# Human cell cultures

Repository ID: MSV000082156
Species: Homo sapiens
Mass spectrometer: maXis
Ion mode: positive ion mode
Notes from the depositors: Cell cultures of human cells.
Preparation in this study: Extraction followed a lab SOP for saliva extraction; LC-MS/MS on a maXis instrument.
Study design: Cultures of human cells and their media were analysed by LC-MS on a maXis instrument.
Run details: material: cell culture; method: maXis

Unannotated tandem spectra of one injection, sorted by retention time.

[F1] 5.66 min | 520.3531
(125.000 5); (166.070 5); (175.038 4); (184.073 100); (185.078 9); (194.095 4); (213.071 4); (253.211 4); (321.962 4); (330.029 4); (351.133 4); (362.210 4); (374.728 5); (440.009 4); (467.082 6); (518.004 5); (518.302 6)

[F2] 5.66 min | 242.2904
(87.082 100); (128.113 26); (156.995 93)

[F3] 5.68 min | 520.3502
(166.062 6); (184.075 100); (185.080 12); (197.120 5); (258.105 5); (479.329 6); (498.993 7); (503.295 5); (507.505 6); (518.453 5)

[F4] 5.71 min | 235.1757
(101.059 47); (111.048 47); (151.939 54); (177.017 56); (177.073 27); (179.109 100); (180.113 63); (212.999 51); (217.145 28)

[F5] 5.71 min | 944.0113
(151.013 35); (194.013 18); (208.066 21); (253.959 43); (301.181 32); (321.199 30); (348.043 31); (356.801 52); (417.816 36); (419.956 25); (436.944 40); (451.387 46); (484.327 100); (501.975 30); (528.081 27); (592.332 38); (595.927 45); (598.423 17); (603.103 34); (622.027 29); (625.039 69); (641.855 32); (670.885 21); (737.008 18); (841.911 41); (902.987 26); (904.100 22); (910.982 34)

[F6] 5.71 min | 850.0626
(173.014 17); (225.942 12); (339.943 10); (371.006 12); (384.810 10); (391.926 7); (437.194 8); (451.918 12); (451.968 10); (523.951 8); (543.958 15); (552.936 10); (616.257 7); (666.098 10); (675.966 13); (679.418 9); (692.995 7); (695.993 8); (728.958 7); (737.216 9); (752.918 9); (782.974 7); (790.954 8); (807.909 11); (808.001 100); (809.005 23); (815.381 10); (847.822 14)

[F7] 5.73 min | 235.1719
(110.841 7); (135.047 15); (177.105 4); (193.937 13); (217.165 14); (235.169 100)

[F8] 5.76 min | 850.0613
(104.104 28); (162.943 7); (227.928 32); (350.942 7); (359.917 20); (431.954 18); (456.280 25); (460.012 23); (471.961 15); (543.967 20); (595.294 12); (628.156 15); (635.957 18); (651.922 15); (675.980 36); (710.150 24); (754.151 12); (798.786 19); (808.006 100); (808.965 11); (809.009 26); (811.015 31); (813.054 21); (814.443 19); (832.097 18); (848.028 13)

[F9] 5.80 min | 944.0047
(300.884 14); (305.131 16); (396.974 20); (466.800 14); (529.242 12); (645.023 23); (665.020 7); (669.046 18); (733.932 10); (773.108 18); (776.922 27); (880.073 7); (898.946 14); (905.020 6); (907.280 24); (914.295 5); (939.788 13); (942.108 23); (943.995 100)

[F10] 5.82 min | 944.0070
(133.120 17); (220.925 85); (427.064 43); (463.215 56); (493.087 100); (597.386 33); (691.338 35); (706.113 16); (751.226 41); (778.403 54); (790.929 64); (838.814 56); (877.997 39); (889.098 83); (901.145 91); (920.003 64); (921.058 47); (922.858 24); (941.955 50)

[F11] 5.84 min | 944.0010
(168.047 16); (210.151 25); (293.199 12); (297.190 28); (321.241 22); (326.060 15); (422.904 31); (442.686 14); (474.181 27); (477.979 23); (481.140 29); (559.112 29); (590.115 14); (660.105 14); (665.691 28); (666.961 30); (716.859 7); (757.013 19); (759.071 18); (792.957 35); (816.975 27); (873.525 21); (873.990 16); (877.023 27); (878.976 34); (921.578 21); (944.007 100)

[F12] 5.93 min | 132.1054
(86.097 59); (113.963 10); (132.105 100)
